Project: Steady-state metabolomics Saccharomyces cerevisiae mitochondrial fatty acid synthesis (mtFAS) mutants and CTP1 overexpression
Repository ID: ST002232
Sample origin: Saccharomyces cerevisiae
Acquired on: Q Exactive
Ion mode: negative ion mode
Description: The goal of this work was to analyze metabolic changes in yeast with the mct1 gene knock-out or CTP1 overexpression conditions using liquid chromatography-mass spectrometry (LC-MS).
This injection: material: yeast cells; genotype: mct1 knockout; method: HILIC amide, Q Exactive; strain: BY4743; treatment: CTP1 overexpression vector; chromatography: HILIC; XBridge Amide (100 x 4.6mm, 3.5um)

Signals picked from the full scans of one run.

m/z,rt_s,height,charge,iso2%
649.101,776,4.0e6,1,18
113.036,776,3.5e6,-,-
426.084,777,1.5e7,-,-
258.038,777,4.4e6,-,-
87.009,777,9.4e6,-,-
191.025,777,6.2e6,-,-
134.047,778,1.5e7,-,-
130.088,778,5.7e6,-,-
96.960,779,2.2e7,-,-
505.988,779,1.5e7,1,3
241.012,779,7.9e6,1,-
402.011,779,7.3e6,1,3
376.945,779,6.4e6,1,7
360.970,779,6.1e6,1,-
421.075,779,3.9e6,1,-
420.091,781,6.2e6,-,-
341.109,784,5.0e6,1,3
78.959,784,1.2e7,-,-
130.088,785,4.6e6,-,-
482.961,786,3.8e6,1,-
173.009,786,4.3e6,-,-
442.017,787,1.3e7,1,3
173.009,790,4.7e6,-,-
192.023,794,5.3e6,-,-
173.009,794,4.3e6,-,-
78.959,795,2.0e7,-,-
335.157,800,5.9e6,1,-
173.104,800,5.5e6,-,-
245.125,800,5.2e6,1,-
96.970,807,1.6e7,-,-
145.098,812,1.3e7,1,-
96.970,816,1.3e7,-,-
83.025,825,3.6e6,-,-
83.025,828,3.4e6,-,-
96.970,831,1.2e7,-,-
96.960,831,1.3e7,-,-
96.960,835,1.2e7,-,-
96.970,847,1.0e7,-,-
96.960,880,1.0e7,-,-
96.960,889,9.5e6,-,-
